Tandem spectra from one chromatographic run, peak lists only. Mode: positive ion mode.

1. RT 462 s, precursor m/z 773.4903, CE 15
- major [>20%]: 184.8903; 364.7589; 398.2365; 450.5072; 493.1591; 498.7064; 503.4663; 533.3318; 536.4642; 557.3881; 568.2137; 586.3157; 592.0875; 604.0870; 623.3522; 640.4353; 657.6642; 667.5653; 696.1376; 722.7787; 756.8488; 770.3181

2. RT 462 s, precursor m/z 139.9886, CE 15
- major [>20%]: 100.9611

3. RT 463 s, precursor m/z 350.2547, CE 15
- major [>20%]: 104.9787; 115.0567; 115.0913; 115.0948; 128.9551; 143.0913; 145.0661; 171.1159; 185.1164; 199.8624; 224.0341; 229.1451; 243.2147; 245.1071; 325.1906; 331.1736
- minor [<20%]: 132.0886; 177.0192; 185.0510; 207.1171; 251.8691; 287.2715

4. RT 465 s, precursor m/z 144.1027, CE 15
- major [>20%]: 144.1055

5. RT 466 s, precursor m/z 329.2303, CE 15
- major [>20%]: 329.2269
- minor [<20%]: 117.9606; 121.8457; 140.0689; 202.8385; 209.8720; 210.8748; 218.8417; 227.1034; 236.8186; 240.0657; 253.1747; 254.0840; 255.8685; 258.1315; 268.0472; 268.2656; 271.2755; 273.2623; 312.2752; 316.6927

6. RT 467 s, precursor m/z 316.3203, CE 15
- major [>20%]: 106.0850; 143.0831; 158.0989; 257.2073; 316.3176
- minor [<20%]: 106.0895; 119.0872; 128.0654; 135.1189; 155.0613; 185.0955; 236.8293; 237.1472; 242.2825; 248.0970; 249.0801; 270.2799; 290.2010

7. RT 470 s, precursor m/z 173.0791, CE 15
- major [>20%]: 106.0516; 129.0641; 132.0546; 133.0638

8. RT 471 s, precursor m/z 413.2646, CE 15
- major [>20%]: 119.0859; 120.0896; 186.0437; 285.7711; 386.7958; 390.0495; 398.1871; 413.2629
- minor [<20%]: 117.0688; 157.1010; 182.0744; 201.0568; 208.9168; 238.8752; 238.9534; 301.1328; 306.2361; 324.7915; 327.1862; 329.1841; 353.1595; 394.0516

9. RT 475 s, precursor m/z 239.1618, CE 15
- major [>20%]: 111.9610; 112.9233; 116.0657; 127.0263; 128.0407; 201.0969; 215.1347

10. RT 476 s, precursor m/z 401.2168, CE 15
- major [>20%]: 100.9674; 146.8868; 149.0614; 152.1052; 174.0555; 195.1018; 278.1360; 287.0934; 302.8254; 315.2901; 382.3040; 385.3353

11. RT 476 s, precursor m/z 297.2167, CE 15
- major [>20%]: 125.0206; 131.0847; 138.1188; 140.9609; 184.0516; 197.1175; 216.8816; 222.0855; 234.8869; 244.2640; 250.1418; 281.0887

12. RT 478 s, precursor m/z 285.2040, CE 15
- major [>20%]: 174.8607; 185.0998; 189.1284; 235.9756; 285.2021
- minor [<20%]: 135.1148; 137.0602; 162.1056; 186.0995; 197.8801; 207.1201; 215.8892; 226.2103; 241.1001; 250.2833; 257.1584

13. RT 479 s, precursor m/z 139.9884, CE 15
- major [>20%]: 100.9579

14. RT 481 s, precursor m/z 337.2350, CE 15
- major [>20%]: 103.8818; 120.9682; 157.9421; 184.1929; 221.8059; 251.2448; 267.1408; 295.1815; 301.1783; 306.2785; 318.9961; 337.2354
- minor [<20%]: 164.8714; 168.0117; 189.8682; 201.1947; 270.1063; 290.6799; 294.0880

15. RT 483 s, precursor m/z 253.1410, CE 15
- major [>20%]: 111.9144; 128.0587; 133.0901; 147.0414; 181.1031; 189.0022; 189.1254; 198.1317; 199.0659

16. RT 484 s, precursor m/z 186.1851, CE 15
- major [>20%]: 119.0599; 127.1135; 172.1274

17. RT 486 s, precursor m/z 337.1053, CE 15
- major [>20%]: 127.0363; 172.1093; 175.1106; 225.1676; 237.0132; 243.7471; 274.2985; 281.1089; 286.1772; 294.1539; 298.3068; 319.3134; 324.2503

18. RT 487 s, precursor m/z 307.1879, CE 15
- major [>20%]: 129.0444; 131.0870; 135.0526; 141.8268; 160.0686; 166.0870; 172.0750; 193.9239; 198.1282; 209.8717; 210.1195; 211.0321; 226.2171; 236.1201

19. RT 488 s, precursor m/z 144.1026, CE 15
- major [>20%]: 144.0780

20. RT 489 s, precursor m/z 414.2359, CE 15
- major [>20%]: 414.2385
- minor [<20%]: 121.1001; 158.0784; 162.1463; 163.8862; 174.9692; 205.8618; 239.0831; 246.0524; 247.9881; 283.9059; 291.1644; 301.1436; 329.1738; 346.2378; 372.6580; 396.2259; 397.2300

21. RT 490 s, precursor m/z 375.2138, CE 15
- major [>20%]: 154.8509; 178.9644; 219.0121; 228.7992; 239.8626; 270.8945; 271.0811; 277.7888; 289.9205; 293.0521; 302.1883; 320.1084; 339.8422; 355.2556; 360.2386; 375.2134

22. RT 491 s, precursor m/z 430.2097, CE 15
- major [>20%]: 107.0882; 136.9982; 151.0721; 158.9678; 189.1554; 210.9565; 217.0419; 223.0280; 259.0551; 314.1311; 316.7863; 374.1330; 376.6758; 413.2999; 430.2064

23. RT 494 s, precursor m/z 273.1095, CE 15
- major [>20%]: 119.9880; 132.9063; 173.8776; 175.1482; 177.1425; 186.0749; 191.9453; 199.1492; 213.1699; 217.1012; 228.0726; 261.1223

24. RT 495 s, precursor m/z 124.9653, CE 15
- major [>20%]: 124.0873

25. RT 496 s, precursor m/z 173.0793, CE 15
- major [>20%]: 129.0725; 130.0644; 132.0708; 144.0780; 144.0840; 146.0732; 160.0847

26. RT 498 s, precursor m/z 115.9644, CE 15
- major [>20%]: 106.6644

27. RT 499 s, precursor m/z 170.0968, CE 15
- major [>20%]: 116.0645; 139.9877; 142.0557; 143.0714; 144.0909; 168.0839

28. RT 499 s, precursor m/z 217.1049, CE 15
- major [>20%]: 107.0837; 109.0102; 109.0656; 118.9228; 149.0988; 171.0810; 194.1109; 204.0799

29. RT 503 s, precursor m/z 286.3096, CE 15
- major [>20%]: 100.0513; 147.1068; 165.0939; 200.2301; 215.1446; 245.0052
- minor [<20%]: 118.0683; 119.0848; 132.0822; 132.9023; 161.1123; 175.0173; 176.8573; 203.9944; 267.1783

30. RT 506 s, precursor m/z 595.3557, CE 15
- major [>20%]: 293.1538; 595.3542
- minor [<20%]: 287.1407; 314.0729; 315.1854; 325.1375; 333.1662; 339.7252; 346.7888; 391.2700; 402.0122; 414.4590; 419.2664; 419.2768; 428.6620; 474.1562; 500.0635; 538.0198; 538.1758; 553.2932; 583.8321; 591.7614

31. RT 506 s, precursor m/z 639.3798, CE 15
- major [>20%]: 315.3175; 386.6522; 556.7039; 596.8270; 620.3615; 620.6956; 639.3707
- minor [<20%]: 298.9183; 314.1666; 333.8293; 433.9228; 463.0641; 463.3040; 464.1228; 512.8558; 527.4933; 528.0131; 545.6710; 548.2103; 584.2606; 609.3537; 618.6982

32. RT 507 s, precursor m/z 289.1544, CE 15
- major [>20%]: 107.0748; 110.1060; 132.0459; 136.0605; 151.1204; 174.0882; 217.0864; 217.1191; 232.1271; 247.0317; 250.0743

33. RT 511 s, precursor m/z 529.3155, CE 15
- major [>20%]: 184.8844; 200.8585; 247.0556; 385.7087; 416.9948; 440.7095; 470.6944; 529.3093; 529.3194
- minor [<20%]: 157.0441; 198.8666; 283.2638; 303.1644; 380.8227; 471.2377; 487.2058; 495.9279; 496.6686

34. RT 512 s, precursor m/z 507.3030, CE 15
- major [>20%]: 135.0294; 184.8890; 205.8168; 207.9825; 224.0329; 261.1205; 276.8163; 330.9170; 331.1652; 348.8829; 364.8230; 373.8331; 383.1892; 400.3290; 418.3348; 432.8022; 444.8680; 473.8015; 488.2056; 507.3031
- minor [<20%]: 176.9932

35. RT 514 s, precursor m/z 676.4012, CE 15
- major [>20%]: 264.2369; 508.0886; 676.4036
- minor [<20%]: 249.0159; 257.8009; 273.1673; 353.1836; 360.2024; 399.7279; 468.8147; 507.1113; 538.7792; 551.4823; 559.2885; 572.6705; 573.8254; 578.2655; 616.1290; 621.4617; 640.1624; 657.1114; 673.4758

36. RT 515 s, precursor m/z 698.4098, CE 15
- major [>20%]: 698.4106
- minor [<20%]: 154.9695; 182.8956; 227.1231; 311.9179; 381.6705; 419.2168; 423.2296; 425.1503; 440.7143; 482.7904; 501.0335; 523.3771; 571.3285; 578.3715; 598.6072; 612.2550; 615.8130; 624.6760; 663.8649; 666.7208; 682.4000

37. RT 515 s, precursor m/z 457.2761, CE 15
- major [>20%]: 184.8888; 220.0035; 327.2205; 401.1537; 457.2783
- minor [<20%]: 106.9523; 122.9363; 160.0751; 218.8162; 220.9861; 257.0275; 257.1205; 282.2805; 284.2961; 332.8936; 356.0864; 361.8594; 378.2169; 380.8018; 399.1936; 432.2442

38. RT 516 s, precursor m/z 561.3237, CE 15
- major [>20%]: 150.9881; 156.0439; 274.7929; 304.8496; 345.1691; 347.7827; 351.2905; 355.7239; 362.1837; 366.9813; 391.2066; 394.9897; 405.1460; 412.1397; 429.2397; 438.2744; 470.0003; 473.2687; 484.5656; 495.2467; 508.2747; 559.7589

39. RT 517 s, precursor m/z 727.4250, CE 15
- major [>20%]: 727.4144; 727.4276
- minor [<20%]: 317.2419; 434.0067; 510.4686; 519.1028; 529.7872; 581.8133; 623.8675; 633.7510; 639.3746; 655.3538; 661.0165; 670.3600; 672.4014; 679.7521; 683.3945; 684.4014; 686.0844; 691.5871; 704.0613; 708.6656

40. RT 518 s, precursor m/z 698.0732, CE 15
- major [>20%]: 698.0731
- minor [<20%]: 122.0702; 318.1967; 420.4011; 521.0845; 540.7522; 603.3311; 630.8760; 632.3879; 638.3726; 641.3455; 643.9984; 645.3351; 653.3791; 654.0532; 654.3802; 654.7115; 663.2271; 669.3795; 669.7291; 671.8718; 679.3777

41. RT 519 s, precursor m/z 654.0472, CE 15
- major [>20%]: 654.0476
- minor [<20%]: 291.2288; 363.1719; 375.2009; 397.7139; 439.2269; 447.2696; 451.2307; 471.7460; 483.5589; 507.2764; 551.3054; 553.7625; 610.7909; 613.0140; 635.7524; 637.9529; 639.3690; 641.5365; 645.5420; 648.5874; 652.0354

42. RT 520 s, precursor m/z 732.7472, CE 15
- major [>20%]: 123.0799; 146.9846; 210.2242; 411.3024; 421.2263; 421.2412; 421.9814; 422.2229; 557.2689; 570.6507; 593.6234; 610.3582; 610.6774; 624.6983; 666.6212; 689.7202; 705.4321; 705.9246; 713.4265; 725.4315
- minor [<20%]: 271.1890; 561.7533

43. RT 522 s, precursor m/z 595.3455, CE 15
- major [>20%]: 595.3456
- minor [<20%]: 419.2298; 441.2370; 451.2230; 453.2248; 487.9223; 507.7757; 522.0084; 551.2935; 551.3149; 551.6523; 552.6577; 556.8423; 567.0001; 574.2832

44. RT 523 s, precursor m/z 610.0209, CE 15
- major [>20%]: 610.0170
- minor [<20%]: 191.9476; 253.8549; 289.7276; 291.2316; 303.1355; 410.2129; 439.8990; 447.9891; 466.7881; 472.2563; 483.5701; 485.2651; 516.1792; 558.9520; 566.7418; 567.0046; 580.9972; 581.0120; 585.9612; 586.9929; 591.3301

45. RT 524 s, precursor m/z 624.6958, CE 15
- major [>20%]: 624.6973
- minor [<20%]: 203.1791; 227.1271; 264.8964; 317.1694; 378.3867; 383.1937; 473.0315; 490.0223; 521.7238; 537.3165; 545.4505; 547.3557; 553.3016; 580.6677; 581.3406; 586.6619; 590.7301; 595.6747; 600.9708; 601.6775; 615.9866

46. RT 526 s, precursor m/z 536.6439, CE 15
- major [>20%]: 536.6450
- minor [<20%]: 111.0425; 168.8720; 283.1115; 287.1461; 316.9851; 317.1790; 335.1477; 405.2085; 430.1043; 449.2336; 451.2290; 453.2310; 463.2440; 481.2627; 487.4141; 494.8472; 495.2524; 507.8098; 508.2873; 511.7999; 515.0859

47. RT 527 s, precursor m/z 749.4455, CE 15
- major [>20%]: 749.4454
- minor [<20%]: 673.3937; 683.4045; 683.9007; 684.4089; 706.4224; 706.8964; 714.4055

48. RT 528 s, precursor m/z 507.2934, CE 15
- major [>20%]: 507.2939
- minor [<20%]: 139.0747; 151.0210; 173.0417; 184.8896; 214.8445; 371.9207; 377.1984; 377.7655; 383.8355; 419.2256; 431.5224; 432.1426; 440.8689; 442.7441; 464.2527; 471.2500; 471.8512; 475.5010; 477.3045; 485.7644; 503.2682

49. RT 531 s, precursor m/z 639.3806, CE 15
- major [>20%]: 639.3795
- minor [<20%]: 121.0654; 366.7920; 375.1989; 383.6942; 412.7531; 421.0262; 498.2369; 507.2794; 523.2749; 568.3037; 571.4893; 579.3278; 581.4175; 596.3414; 604.3369; 612.0493; 613.8417; 618.3521; 626.2429; 627.4030; 637.7850

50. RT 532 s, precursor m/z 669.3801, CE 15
- major [>20%]: 669.3788
- minor [<20%]: 177.0900; 224.1437; 247.2058; 283.2653; 292.2302; 330.0662; 375.1972; 451.2270; 466.6703; 495.2536; 556.6345; 566.5218; 573.3461; 607.5077; 639.3826; 639.8859; 642.0825; 643.5563; 645.0430; 645.6297; 646.0186

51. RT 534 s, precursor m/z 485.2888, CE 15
- major [>20%]: 485.2893
- minor [<20%]: 140.0673; 199.0924; 243.1209; 257.1386; 287.1475; 315.1798; 333.1879; 341.7332; 347.1677; 359.2094; 391.1974; 400.6983; 403.2307; 419.2292; 422.2211; 422.7125; 435.2318; 442.2264; 464.2587; 466.2721; 479.2416

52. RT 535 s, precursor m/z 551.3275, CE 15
- major [>20%]: 551.3275
- minor [<20%]: 104.9919; 157.9529; 179.0822; 198.1141; 199.0910; 200.1057; 247.2053; 315.1667; 322.8675; 356.9618; 358.3133; 406.1064; 421.2010; 423.8480; 451.2564; 463.2801; 471.1646; 485.2836; 485.3848; 491.2878; 523.1708

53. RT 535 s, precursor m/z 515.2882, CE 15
- major [>20%]: 174.9328; 242.8462; 262.8331; 311.1205; 312.8082; 321.1976; 331.9510; 340.9970; 349.1837; 370.1201; 377.2227; 403.9854; 415.2987; 435.2298; 445.8916; 484.3564; 485.2632; 485.2892; 494.2591; 507.2735; 509.5106; 515.2839

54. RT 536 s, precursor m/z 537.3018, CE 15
- major [>20%]: 120.8554; 121.0818; 128.9555; 183.1019; 184.8872; 238.0835; 259.1218; 287.1374; 325.1413; 335.7035; 347.1611; 353.1853; 361.1787; 373.1882; 375.1962; 416.0316; 450.5313; 481.2730; 499.3795; 501.9679; 507.2967; 537.3084

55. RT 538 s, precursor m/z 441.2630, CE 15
- major [>20%]: 441.2621
- minor [<20%]: 105.8695; 119.1611; 121.1038; 139.0717; 155.0686; 184.8872; 206.9564; 311.1243; 311.2964; 331.1217; 331.1716; 331.1781; 333.1227; 367.0243; 379.1906; 385.4295; 394.9284; 413.0210; 416.1834; 425.4335; 428.2004

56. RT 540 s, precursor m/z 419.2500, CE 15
- major [>20%]: 124.9918; 200.8656; 243.1191; 293.1317; 321.1388; 337.2105; 342.2729; 363.1718; 364.1982; 419.2521

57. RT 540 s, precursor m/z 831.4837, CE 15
- major [>20%]: 831.4856
- minor [<20%]: 180.9632; 184.0742; 232.8966; 293.1055; 362.7585; 407.1870; 410.8334; 427.1752; 441.3010; 504.2614; 531.2476; 578.7579; 611.8193; 627.3610; 666.3549; 676.6993; 697.1221; 723.9272; 740.6897; 742.1324; 829.2557

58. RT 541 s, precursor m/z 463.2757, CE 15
- major [>20%]: 199.1031; 215.0902; 247.0820; 271.1534; 350.1145; 404.2770; 463.2727
- minor [<20%]: 135.0033; 198.8719; 199.0972; 200.8587; 214.1113; 251.1520; 257.1557; 284.8849; 294.1335; 325.2719; 337.1613; 358.2273; 377.1897; 379.2056; 421.2467

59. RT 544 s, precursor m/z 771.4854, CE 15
- major [>20%]: 771.4854
- minor [<20%]: 169.9909; 200.8607; 226.9520; 229.1070; 271.0419; 272.1609; 394.7980; 403.2263; 414.7678; 494.7125; 579.3470; 586.3442; 622.7255; 638.8900; 642.0261; 652.4034; 673.2482; 696.4213; 718.9155; 719.3394; 727.8572

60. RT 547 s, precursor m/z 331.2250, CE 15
- major [>20%]: 133.0247; 142.8623; 180.0900; 182.0816; 196.1139; 240.0124; 240.2714; 246.1005; 256.0993; 256.9427; 262.1018; 290.0890

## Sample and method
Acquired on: Waters SYNAPT G2-S
